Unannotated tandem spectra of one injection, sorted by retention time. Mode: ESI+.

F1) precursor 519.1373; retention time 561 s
147.061 | 26; 149.043 | 127; 167.054 | 476; 168.056 | 65; 169.052 | 46; 184.072 | 18; 221.082 | 25; 223.060 | 36; 225.044 | 181; 226.041 | 27;
227.039 | 20; 239.093 | 125; 240.093 | 48; 241.087 | 20; 264.268 | 46; 267.004 | 23; 281.049 | 106; 282.051 | 44; 283.031 | 114; 284.027 | 28;
285.009 | 37; 299.061 | 999; 300.060 | 267; 301.058 | 123; 302.056 | 21; 326.968 | 41; 341.015 | 17; 342.991 | 22; 344.975 | 245; 345.980 | 56;
346.972 | 52; 347.973 | 18; 359.030 | 87; 360.024 | 35; 415.024 | 40; 416.025 | 24

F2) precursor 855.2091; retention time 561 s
146.981 | 11; 184.073 | 17; 299.060 | 10; 301.062 | 6; 355.066 | 15; 356.069 | 14; 357.067 | 17; 359.034 | 9; 360.028 | 11; 361.022 | 7;
372.105 | 7; 373.092 | 6; 432.080 | 5; 667.481 | 6; 671.507 | 6; 673.535 | 12; 725.550 | 5; 726.560 | 7; 731.458 | 6; 790.530 | 7;
855.208 | 999

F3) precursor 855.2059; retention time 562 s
146.979 | 10; 167.056 | 7; 184.073 | 18; 223.065 | 12; 299.058 | 9; 301.058 | 6; 355.070 | 20; 356.067 | 14; 357.073 | 12; 358.062 | 6;
359.028 | 13; 360.027 | 8; 361.034 | 7; 373.087 | 6; 542.492 | 10; 607.459 | 6; 619.480 | 5; 666.479 | 13; 667.493 | 9; 669.500 | 5;
673.537 | 9; 719.461 | 5; 725.561 | 10; 726.539 | 5; 778.519 | 7; 790.548 | 9; 797.497 | 12; 802.530 | 7; 855.206 | 999

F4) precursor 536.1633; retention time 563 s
147.064 | 30; 149.045 | 93; 167.009 | 49; 167.054 | 523; 168.053 | 51; 169.051 | 33; 223.059 | 71; 225.040 | 104; 226.034 | 43; 239.065 | 28;
239.093 | 104; 241.093 | 29; 252.264 | 169; 264.267 | 999; 265.265 | 115; 281.017 | 48; 281.050 | 131; 282.277 | 204; 283.024 | 76; 299.060 | 991;
300.056 | 267; 301.058 | 145; 326.960 | 31; 343.002 | 30; 344.924 | 32; 344.973 | 233; 345.972 | 67; 346.981 | 40; 347.978 | 29; 359.030 | 115;
360.032 | 35; 415.032 | 100; 416.024 | 34; 476.257 | 84; 503.102 | 28; 521.523 | 31

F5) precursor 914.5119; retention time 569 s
146.981 | 591; 164.925 | 47; 227.951 | 33; 259.164 | 35; 260.165 | 32; 377.209 | 104; 421.234 | 90; 465.240 | 59; 466.237 | 42; 573.487 | 179;
574.498 | 60; 586.531 | 33; 595.386 | 89; 595.464 | 475; 596.473 | 119; 597.474 | 32; 645.492 | 33; 719.355 | 35; 719.461 | 361; 720.260 | 31;
720.471 | 199; 721.434 | 44; 721.477 | 54; 725.524 | 46; 726.557 | 36; 776.531 | 40; 778.326 | 44; 778.535 | 999; 779.369 | 50; 779.410 | 59;
779.442 | 64; 779.545 | 434; 780.435 | 33; 780.531 | 148; 783.521 | 30; 802.531 | 35

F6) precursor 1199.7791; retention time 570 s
232.909 | 11; 573.480 | 18; 595.454 | 23; 719.448 | 15; 720.464 | 13; 725.475 | 11; 725.558 | 32; 726.581 | 19; 743.446 | 15; 752.492 | 24;
753.548 | 18; 778.396 | 18; 778.433 | 24; 778.537 | 82; 779.548 | 41; 780.559 | 13; 790.527 | 11; 802.538 | 56; 803.489 | 25; 803.547 | 24;
804.542 | 12; 1197.399 | 11; 1197.536 | 15; 1197.762 | 197; 1197.873 | 12; 1199.782 | 999

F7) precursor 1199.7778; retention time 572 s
146.975 | 20; 573.469 | 18; 595.453 | 27; 719.441 | 27; 720.396 | 20; 720.456 | 24; 725.556 | 67; 726.569 | 32; 728.585 | 19; 743.459 | 40;
752.480 | 28; 752.533 | 47; 769.477 | 19; 778.364 | 21; 778.424 | 18; 778.530 | 165; 779.443 | 24; 779.523 | 56; 780.543 | 29; 787.529 | 17;
790.554 | 24; 793.545 | 18; 802.530 | 104; 803.493 | 29; 803.558 | 42; 804.548 | 33; 810.930 | 17; 820.549 | 21; 822.549 | 17; 829.543 | 21;
836.504 | 18; 842.604 | 18; 1197.751 | 46; 1199.775 | 999

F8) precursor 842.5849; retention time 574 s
135.113 | 51; 146.979 | 827; 164.911 | 45; 184.040 | 54; 184.067 | 114; 245.010 | 74; 291.230 | 71; 304.090 | 69; 318.097 | 52; 329.106 | 83;
376.127 | 43; 388.190 | 50; 395.097 | 51; 529.389 | 215; 542.483 | 55; 573.486 | 263; 574.490 | 45; 587.449 | 49; 595.470 | 634; 596.472 | 165;
641.517 | 59; 653.379 | 159; 654.382 | 74; 655.496 | 50; 659.505 | 58; 666.511 | 47; 712.452 | 110; 713.455 | 80; 719.463 | 656; 720.465 | 113;
725.547 | 63; 778.540 | 999; 779.527 | 219; 783.485 | 75; 783.520 | 95; 784.521 | 90

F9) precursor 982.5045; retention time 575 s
146.980 | 310; 164.993 | 37; 226.951 | 47; 321.127 | 34; 421.150 | 37; 421.232 | 319; 422.228 | 49; 573.494 | 50; 574.491 | 55; 587.526 | 31;
595.471 | 251; 596.440 | 77; 596.480 | 85; 597.464 | 32; 653.363 | 34; 666.480 | 37; 717.461 | 26; 719.314 | 28; 719.459 | 340; 720.372 | 31;
720.464 | 201; 725.567 | 69; 743.452 | 28; 752.515 | 66; 776.543 | 28; 778.535 | 999; 779.193 | 29; 779.350 | 31; 779.542 | 395; 780.516 | 81;
780.547 | 118; 802.528 | 45; 804.507 | 28; 842.587 | 46; 846.479 | 43; 846.543 | 43

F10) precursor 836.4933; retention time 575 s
109.095 | 66; 121.110 | 51; 135.126 | 45; 146.931 | 53; 146.979 | 999; 148.982 | 59; 158.963 | 144; 164.987 | 71; 184.070 | 359; 216.929 | 70;
226.952 | 161; 361.287 | 57; 421.213 | 62; 435.234 | 46; 465.239 | 46; 562.482 | 81; 562.518 | 125; 573.465 | 117; 573.497 | 144; 574.418 | 48;
574.489 | 89; 595.465 | 456; 596.476 | 184; 597.490 | 48; 657.492 | 74; 705.444 | 49; 719.339 | 48; 719.459 | 391; 720.483 | 213; 752.501 | 75;
764.491 | 50; 778.312 | 46; 778.521 | 602; 779.546 | 338; 780.534 | 86; 834.619 | 78

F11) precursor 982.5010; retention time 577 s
97.089 | 27; 146.980 | 297; 158.966 | 35; 164.992 | 27; 184.069 | 35; 206.054 | 32; 216.921 | 52; 226.952 | 102; 421.231 | 386; 422.229 | 75;
465.228 | 27; 573.490 | 51; 575.494 | 31; 595.420 | 117; 595.466 | 380; 596.411 | 33; 596.450 | 89; 596.481 | 88; 597.474 | 42; 666.491 | 62;
719.455 | 318; 720.468 | 177; 721.458 | 37; 725.553 | 62; 726.562 | 54; 752.516 | 37; 776.544 | 39; 778.354 | 29; 778.532 | 999; 779.400 | 105;
779.547 | 615; 780.487 | 86; 780.533 | 124; 846.525 | 103; 847.478 | 42; 847.532 | 42

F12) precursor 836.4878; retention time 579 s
111.107 | 48; 146.980 | 999; 164.980 | 69; 184.073 | 400; 185.045 | 48; 216.918 | 58; 226.948 | 163; 421.234 | 119; 437.191 | 51; 465.248 | 76;
573.489 | 222; 574.491 | 167; 583.479 | 58; 595.313 | 58; 595.366 | 92; 595.463 | 559; 596.466 | 137; 645.431 | 57; 654.538 | 54; 655.481 | 61;
719.458 | 516; 720.374 | 52; 720.426 | 165; 721.461 | 113; 752.511 | 66; 764.511 | 53; 766.521 | 67; 778.381 | 73; 778.544 | 709; 779.391 | 52;
779.541 | 491; 780.526 | 55; 781.539 | 63; 833.491 | 52; 833.566 | 48; 836.500 | 76

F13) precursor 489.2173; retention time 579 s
146.980 | 406; 149.020 | 81; 164.987 | 59; 203.044 | 88; 218.921 | 65; 221.039 | 87; 221.055 | 98; 321.085 | 56; 321.145 | 505; 322.106 | 51;
421.143 | 72; 421.228 | 999; 422.238 | 262; 423.253 | 53; 486.477 | 59

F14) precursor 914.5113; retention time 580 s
104.107 | 20; 146.923 | 22; 146.981 | 383; 147.987 | 29; 164.995 | 36; 184.073 | 20; 226.944 | 70; 237.213 | 20; 321.149 | 27; 365.128 | 22;
421.226 | 64; 465.251 | 33; 466.216 | 23; 573.490 | 131; 574.492 | 64; 575.481 | 26; 595.256 | 21; 595.470 | 481; 596.475 | 188; 597.472 | 55;
666.475 | 23; 717.463 | 27; 719.317 | 33; 719.462 | 415; 720.353 | 39; 720.464 | 174; 721.363 | 27; 721.471 | 61; 725.560 | 33; 726.569 | 27;
778.383 | 57; 778.535 | 999; 779.545 | 435; 780.543 | 135; 846.529 | 31; 847.535 | 23

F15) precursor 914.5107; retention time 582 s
146.945 | 26; 146.980 | 516; 158.965 | 30; 164.989 | 58; 200.958 | 18; 226.923 | 16; 226.952 | 85; 421.226 | 62; 422.214 | 15; 441.242 | 14;
466.230 | 22; 573.486 | 116; 574.399 | 17; 574.497 | 59; 575.488 | 18; 595.346 | 35; 595.466 | 300; 596.475 | 176; 597.470 | 37; 639.506 | 15;
707.426 | 15; 719.307 | 28; 719.463 | 363; 720.476 | 191; 721.464 | 34; 725.557 | 36; 752.534 | 20; 778.300 | 21; 778.536 | 999; 779.542 | 460;
780.379 | 21; 780.546 | 95; 781.545 | 43; 782.573 | 16; 791.517 | 16; 846.552 | 19

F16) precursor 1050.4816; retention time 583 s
146.977 | 20; 184.078 | 22; 294.927 | 24; 362.870 | 27; 421.229 | 67; 595.429 | 42; 719.458 | 94; 720.461 | 69; 725.450 | 21; 725.548 | 42;
752.515 | 29; 752.548 | 29; 777.552 | 24; 778.327 | 25; 778.383 | 28; 778.533 | 999; 779.385 | 43; 779.440 | 68; 779.545 | 366; 780.502 | 52;
780.557 | 90; 781.514 | 24; 790.526 | 20; 802.533 | 40; 802.592 | 30; 803.533 | 34; 804.564 | 55; 805.539 | 30; 805.577 | 50; 837.508 | 22;
843.583 | 25; 846.516 | 198; 847.516 | 82; 848.495 | 21; 914.512 | 50; 915.524 | 24

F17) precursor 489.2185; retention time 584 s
141.091 | 62; 146.978 | 248; 164.990 | 58; 203.037 | 94; 216.910 | 59; 221.054 | 97; 222.067 | 59; 226.943 | 65; 321.139 | 593; 322.150 | 63;
390.207 | 51; 421.232 | 999; 422.241 | 191; 471.294 | 45; 487.317 | 47

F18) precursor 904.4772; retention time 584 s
146.981 | 731; 158.956 | 54; 164.992 | 80; 184.075 | 60; 216.918 | 105; 226.948 | 135; 421.243 | 180; 569.450 | 78; 573.483 | 130; 574.450 | 49;
595.393 | 48; 595.466 | 544; 596.455 | 199; 597.436 | 54; 597.484 | 63; 666.474 | 60; 693.385 | 46; 719.459 | 448; 720.360 | 56; 720.463 | 212;
721.493 | 65; 725.564 | 72; 752.535 | 62; 753.507 | 64; 754.516 | 48; 776.523 | 70; 778.420 | 129; 778.532 | 999; 779.538 | 429; 780.503 | 140;
780.545 | 94; 802.480 | 58; 803.436 | 48; 835.607 | 47; 836.497 | 47; 836.541 | 48

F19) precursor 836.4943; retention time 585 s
146.979 | 999; 147.986 | 58; 158.961 | 182; 184.067 | 406; 184.979 | 50; 216.914 | 92; 226.942 | 164; 421.226 | 104; 437.197 | 97; 463.228 | 81;
573.436 | 68; 573.482 | 270; 574.457 | 75; 574.503 | 134; 581.470 | 50; 582.469 | 51; 595.352 | 58; 595.465 | 766; 596.472 | 239; 705.454 | 54;
719.452 | 687; 720.380 | 86; 720.455 | 308; 721.494 | 88; 753.553 | 53; 765.527 | 54; 766.484 | 54; 766.563 | 50; 778.362 | 104; 778.456 | 193;
778.539 | 983; 779.533 | 396; 780.538 | 116; 786.480 | 54; 832.589 | 56; 834.545 | 56

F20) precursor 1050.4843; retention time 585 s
146.977 | 164; 206.055 | 29; 216.926 | 27; 226.950 | 33; 421.219 | 55; 439.229 | 25; 465.232 | 32; 501.264 | 25; 573.480 | 37; 595.462 | 196;
596.424 | 38; 596.478 | 89; 712.418 | 25; 719.134 | 29; 719.302 | 27; 719.456 | 357; 720.468 | 133; 722.471 | 30; 725.496 | 26; 725.557 | 84;
752.487 | 47; 752.519 | 69; 778.326 | 28; 778.396 | 95; 778.532 | 999; 779.400 | 58; 779.538 | 565; 780.552 | 156; 781.534 | 31; 802.483 | 34;
802.539 | 51; 804.552 | 40; 805.514 | 35; 846.498 | 78; 847.509 | 49; 848.489 | 29

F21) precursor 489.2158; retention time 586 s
146.983 | 237; 149.017 | 67; 158.963 | 88; 203.035 | 92; 216.987 | 53; 221.041 | 131; 222.040 | 60; 226.945 | 49; 229.098 | 48; 280.986 | 53;
321.065 | 65; 321.141 | 406; 322.139 | 83; 421.157 | 63; 421.228 | 999; 422.232 | 323; 423.232 | 100; 487.361 | 65

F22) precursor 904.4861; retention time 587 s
146.949 | 56; 146.980 | 488; 164.989 | 69; 226.952 | 73; 305.982 | 91; 421.229 | 86; 439.234 | 47; 466.272 | 48; 478.758 | 47; 573.465 | 79;
573.502 | 78; 574.498 | 69; 584.497 | 57; 595.474 | 389; 596.470 | 279; 597.471 | 52; 621.423 | 49; 621.479 | 62; 666.486 | 50; 719.458 | 477;
720.443 | 133; 720.481 | 170; 721.449 | 58; 725.543 | 68; 752.529 | 93; 776.526 | 52; 778.380 | 89; 778.536 | 999; 779.329 | 47; 779.482 | 145;
779.533 | 389; 780.541 | 119; 781.566 | 48; 804.566 | 58; 805.477 | 52; 837.528 | 76

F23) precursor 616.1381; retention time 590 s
167.054 | 24; 168.051 | 15; 169.054 | 12; 225.042 | 10; 239.093 | 33; 240.094 | 21; 241.090 | 33; 242.091 | 16; 285.012 | 20; 285.981 | 11;
286.008 | 18; 287.004 | 28; 288.010 | 11; 299.060 | 17; 300.062 | 29; 301.058 | 39; 302.059 | 9; 303.055 | 9; 305.016 | 16; 355.067 | 18;
356.068 | 36; 357.067 | 56; 358.068 | 47; 359.063 | 26; 418.044 | 11; 420.995 | 16; 421.999 | 18; 422.987 | 9; 616.140 | 999

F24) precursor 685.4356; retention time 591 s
685.436 | 999

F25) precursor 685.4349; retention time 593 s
685.435 | 999

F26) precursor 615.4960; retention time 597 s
167.048 | 219; 203.038 | 187; 215.115 | 177; 215.142 | 168; 217.105 | 267; 226.045 | 168; 226.949 | 168; 239.097 | 600; 240.085 | 292; 284.997 | 316;
286.983 | 287; 287.010 | 532; 299.064 | 452; 301.059 | 763; 321.144 | 231; 346.000 | 163; 355.077 | 535; 356.044 | 173; 356.084 | 306; 357.032 | 270;
357.072 | 345; 358.066 | 163; 378.284 | 192; 403.988 | 163; 419.971 | 226; 420.992 | 243; 421.235 | 265; 422.229 | 190; 615.491 | 999

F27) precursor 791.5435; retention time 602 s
146.980 | 290; 165.000 | 34; 184.073 | 999; 185.074 | 116; 226.948 | 54; 421.211 | 37; 543.511 | 33; 573.486 | 47; 585.498 | 44; 595.463 | 118;
596.440 | 47; 599.506 | 51; 607.396 | 52; 607.461 | 154; 608.468 | 81; 619.470 | 38; 621.464 | 77; 622.481 | 45; 623.494 | 42; 666.492 | 109;
667.455 | 35; 719.455 | 129; 720.461 | 54; 725.445 | 41; 725.556 | 270; 726.525 | 76; 726.568 | 78; 731.469 | 129; 732.466 | 83; 743.495 | 38;
745.472 | 36; 756.552 | 67; 778.534 | 306; 779.539 | 168; 780.537 | 78; 791.532 | 96

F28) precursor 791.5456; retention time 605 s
146.981 | 254; 164.006 | 37; 184.072 | 999; 185.076 | 41; 421.235 | 49; 542.485 | 32; 573.493 | 38; 595.473 | 159; 596.443 | 48; 596.476 | 62;
597.476 | 30; 607.472 | 113; 608.484 | 70; 619.477 | 45; 621.482 | 81; 622.496 | 44; 666.484 | 104; 719.461 | 107; 720.441 | 41; 725.566 | 124;
726.564 | 47; 731.388 | 32; 731.474 | 93; 732.469 | 65; 744.453 | 41; 745.467 | 67; 745.502 | 73; 746.448 | 36; 756.545 | 37; 757.548 | 53;
778.374 | 44; 778.541 | 345; 779.535 | 150; 780.485 | 31; 780.536 | 60; 791.537 | 83

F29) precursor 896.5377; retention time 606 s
146.980 | 619; 184.076 | 261; 323.186 | 89; 573.462 | 75; 595.473 | 246; 623.505 | 145; 624.447 | 62; 624.489 | 68; 625.498 | 76; 645.325 | 61;
645.378 | 85; 645.478 | 747; 646.408 | 67; 646.498 | 445; 647.485 | 178; 719.393 | 83; 719.457 | 87; 745.492 | 76; 752.552 | 64; 767.408 | 75;
769.332 | 70; 769.488 | 654; 770.306 | 64; 770.407 | 94; 770.486 | 446; 771.486 | 139; 772.509 | 61; 778.548 | 158; 779.546 | 188; 780.541 | 99;
804.578 | 77; 828.328 | 85; 828.542 | 999; 829.406 | 65; 829.559 | 457; 830.567 | 210

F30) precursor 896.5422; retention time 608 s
119.085 | 38; 146.981 | 403; 164.995 | 57; 184.043 | 82; 184.069 | 163; 239.245 | 47; 298.170 | 45; 323.193 | 43; 377.185 | 41; 595.471 | 59;
621.468 | 50; 623.487 | 58; 624.525 | 90; 645.491 | 671; 646.485 | 269; 647.499 | 113; 719.466 | 107; 745.418 | 39; 746.477 | 65; 769.321 | 54;
769.487 | 551; 770.414 | 81; 770.469 | 227; 771.431 | 55; 771.482 | 104; 778.494 | 62; 778.549 | 212; 779.529 | 105; 804.582 | 73; 805.522 | 42;
828.372 | 57; 828.425 | 108; 828.559 | 999; 828.806 | 40; 829.554 | 354; 830.562 | 105

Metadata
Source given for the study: animalia
Mass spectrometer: maXis
Preparation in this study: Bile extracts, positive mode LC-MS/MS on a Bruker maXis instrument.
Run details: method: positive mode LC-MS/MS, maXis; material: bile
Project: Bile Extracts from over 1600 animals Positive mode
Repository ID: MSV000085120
